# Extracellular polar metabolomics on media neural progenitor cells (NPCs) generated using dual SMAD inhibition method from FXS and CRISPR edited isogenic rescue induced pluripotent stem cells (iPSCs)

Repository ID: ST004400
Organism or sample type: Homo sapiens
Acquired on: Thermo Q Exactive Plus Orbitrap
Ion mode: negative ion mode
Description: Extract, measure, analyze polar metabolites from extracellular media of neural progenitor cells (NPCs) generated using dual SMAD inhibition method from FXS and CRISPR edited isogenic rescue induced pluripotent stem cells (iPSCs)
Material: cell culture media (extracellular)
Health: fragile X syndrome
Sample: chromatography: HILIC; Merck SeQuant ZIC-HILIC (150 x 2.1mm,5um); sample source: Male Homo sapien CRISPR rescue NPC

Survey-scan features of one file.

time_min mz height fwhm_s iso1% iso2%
10.26 172.949 1.4e5 7 - -
10.26 429.056 7.3e4 40 26 -
10.26 126.030 6.4e4 10 - -
10.26 117.054 6.2e4 10 - -
10.26 180.066 5.9e4 20 - -
10.26 188.093 5.8e4 9 - -
10.26 154.050 5.5e4 7 - -
10.28 92.024 6.5e5 11 - -
10.28 147.067 5.4e5 42 - -
10.28 175.062 4.2e5 11 - -
10.28 93.008 4.0e5 69 - -
10.28 108.019 3.9e5 11 - -
10.28 82.040 3.7e5 17 - -
10.28 124.050 3.6e5 11 - -
10.28 189.077 3.0e5 19 - -
10.28 110.035 3.0e5 19 - -
10.28 95.024 2.8e5 20 - -
10.28 125.034 2.6e5 13 - -
10.28 146.035 2.3e5 11 - -
10.28 99.019 2.2e5 20 - -
10.28 108.055 1.9e5 26 - -
10.28 94.003 1.8e5 9 - -
10.28 162.078 1.6e5 9 - -
10.28 166.061 1.5e5 17 - -
10.28 120.019 1.4e5 10 - -
10.28 96.008 1.4e5 22 - -
10.28 76.003 1.3e5 7 - -
10.28 140.045 1.2e5 10 - -
10.28 138.030 1.2e5 10 - -
10.28 178.061 1.1e5 11 - -
10.28 132.019 1.1e5 11 - -
10.28 176.057 1.1e5 9 - -
10.28 165.077 1.0e5 17 - -
10.28 185.046 8.3e4 10 - -
10.28 104.024 7.4e4 6 - -
10.28 126.018 7.0e4 22 - -
10.28 84.019 6.8e4 7 - -
10.28 115.014 6.3e4 9 - -
10.28 97.003 6.2e4 6 - -
10.28 123.030 6.1e4 6 - -
10.28 115.050 5.7e4 9 - -
10.28 220.083 5.5e4 11 - -
10.31 163.062 6.9e5 11 - -
10.31 219.562 6.9e5 11 25 -
10.31 136.050 6.1e5 19 9 -
10.31 133.051 6.1e5 11 - -
10.31 171.067 6.0e5 11 - -
10.31 134.035 6.0e5 19 - -
10.31 120.056 5.3e5 19 - -
10.31 159.067 4.6e5 11 - -
10.31 186.078 4.3e5 11 - -
10.31 105.045 4.2e5 19 - -
10.31 150.066 4.0e5 11 - -
10.31 162.066 3.4e5 19 - -
10.31 149.046 3.0e5 11 - -
10.31 198.078 2.9e5 11 - -
10.31 187.062 2.8e5 11 - -
10.31 172.062 2.8e5 11 - -
10.31 202.073 2.8e5 13 - -
10.31 177.077 2.6e5 11 - -
10.31 160.051 2.5e5 11 - -
10.31 144.056 2.4e5 11 - -
10.31 135.055 2.2e5 9 - -
10.31 158.046 2.1e5 10 - -
10.31 74.992 2.0e5 66 - -
10.31 214.073 2.0e5 11 - -
10.31 164.046 1.9e5 11 - -
10.31 152.045 1.9e5 9 - -
10.31 183.067 1.7e5 11 - -
10.31 150.030 1.6e5 10 - -
10.31 188.057 1.6e5 11 - -
10.31 123.019 1.5e5 19 - -
10.31 134.071 1.4e5 11 - -
10.31 200.093 1.3e5 11 - -
10.31 211.073 1.2e5 10 - -
10.31 191.057 1.1e5 10 - -
10.31 155.035 1.1e5 10 - -
10.31 158.035 1.1e5 11 - -
10.31 169.051 1.0e5 10 - -
10.31 176.046 1.0e5 17 - -
10.31 111.055 1.0e5 27 - -
10.31 199.073 9.8e4 9 - -
10.31 135.067 9.8e4 19 - -
10.31 203.093 9.7e4 10 - -
10.31 190.062 9.2e4 9 - -
10.31 172.051 9.0e4 9 - -
10.31 151.061 8.6e4 9 - -
10.31 135.019 8.6e4 9 - -
10.31 180.077 8.4e4 7 - -
10.31 213.078 8.2e4 11 - -
10.31 217.072 8.1e4 11 - -
10.31 149.035 7.9e4 13 - -
10.31 170.081 7.8e4 27 - -
10.31 462.115 7.4e4 12 23 -
10.31 137.046 6.7e4 9 - -
10.31 215.056 6.6e4 7 - -
10.31 168.041 5.8e4 6 - -
10.31 197.057 5.8e4 7 - -
10.31 206.068 5.7e4 6 - -
10.31 155.045 5.7e4 7 - -
10.31 108.032 5.7e4 9 - -
10.31 221.067 5.4e4 9 - -
10.31 215.093 5.4e4 6 - -
10.33 157.051 6.5e5 11 8 -
10.33 130.040 5.5e5 11 - -
10.33 90.008 5.2e5 19 - -
10.33 119.024 2.9e5 11 - -
10.33 173.046 2.5e5 11 - -
10.33 94.992 2.3e5 6 - -
10.33 190.073 2.2e5 11 - -
10.33 173.082 2.0e5 11 - -
10.33 184.062 2.0e5 10 - -
10.33 146.071 1.8e5 20 - -
10.33 116.024 1.8e5 11 - -
10.33 210.078 1.7e5 11 - -
10.33 201.077 1.6e5 11 - -
10.33 212.094 1.6e5 10 - -
10.33 119.060 1.6e5 10 - -
10.33 94.974 1.5e5 6 - -
10.33 200.057 1.4e5 10 - -
10.33 185.082 1.4e5 10 - -
10.33 148.062 1.2e5 19 - -
10.33 199.062 1.1e5 9 - -
10.33 158.071 1.1e5 11 - -
10.33 191.093 1.1e5 10 - -
10.33 203.056 1.0e5 20 - -
10.33 162.030 9.3e4 9 - -
10.33 170.046 8.8e4 9 - -
10.33 142.040 8.1e4 10 - -
10.33 177.041 8.0e4 9 - -
10.33 176.082 7.7e4 13 - -
10.33 201.089 7.5e4 9 - -
10.33 197.082 6.9e4 9 - -
10.35 156.056 1.8e5 9 - -
10.35 174.066 1.5e5 11 - -
10.35 164.082 1.1e5 23 - -
10.35 182.046 7.5e4 11 - -
10.35 117.045 6.4e4 9 - -
10.35 133.991 6.2e4 7 - -
10.35 180.033 5.9e4 17 - -
10.38 172.950 1.4e5 13 - -
10.38 201.964 1.0e5 10 - -
10.40 172.969 8.1e4 9 - -
10.40 180.957 6.8e4 16 - -
10.40 195.051 6.1e4 10 - -
10.40 114.027 5.9e4 23 - -
10.43 133.050 4.5e5 14 - -
10.43 212.937 7.7e4 24 - -
10.43 392.863 7.5e4 86 - -
10.43 156.954 7.3e4 56 - -
10.43 117.055 6.3e4 7 - -
10.45 94.976 2.1e5 6 - -
10.45 139.039 7.3e4 78 - -
10.45 178.072 6.5e4 26 - -
10.45 152.970 5.7e4 16 - -
10.47 168.980 9.6e4 12 - -
10.47 203.093 7.5e4 6 - -
10.47 193.090 7.2e4 19 - -
10.47 91.039 6.0e4 10 - -
10.50 94.003 1.5e5 7 - -
10.50 172.964 1.3e5 12 - -
10.50 199.062 9.1e4 6 - -
10.50 118.003 7.9e4 19 - -
10.50 120.995 5.6e4 10 - -
10.52 172.969 8.9e4 7 - -
10.52 150.937 5.9e4 22 - -
10.52 165.066 5.7e4 12 - -
10.55 77.968 4.8e5 23 - -
10.55 172.950 1.3e5 19 - -
10.57 312.899 2.0e5 98 - -
10.57 201.135 5.6e4 7 - -
10.59 112.050 3.4e5 14 - -
10.59 352.858 9.4e4 43 - -
10.59 272.883 6.1e4 105 - -
10.59 136.935 5.8e4 20 - -
10.62 109.028 9.8e4 73 - -
10.62 276.973 5.9e4 12 - -
10.62 158.126 5.8e4 19 - -
10.62 311.902 2.9e5 100 - -
10.64 77.968 4.4e5 14 - -
10.64 328.925 1.0e5 85 - -
10.64 172.969 1.0e5 6 - -
10.64 372.865 9.1e4 98 - -
10.64 178.072 5.9e4 9 - -
10.67 88.987 6.1e5 7 - -
10.67 130.086 5.9e5 46 - -
10.67 91.029 5.8e5 12 - -
10.67 133.051 4.8e5 9 - -
10.67 288.909 2.1e5 100 - -
10.67 164.046 1.6e5 14 - -
10.67 172.965 1.2e5 7 - -
10.67 138.030 1.2e5 13 - -
10.67 191.057 1.2e5 16 - -
10.67 211.073 1.1e5 7 - -
10.67 96.055 9.9e4 37 - -
10.67 132.019 8.7e4 12 - -
10.67 170.046 7.8e4 13 - -
10.69 307.151 1.0e5 18 - -
10.69 147.055 5.8e4 13 - -
10.69 136.990 5.4e4 12 - -
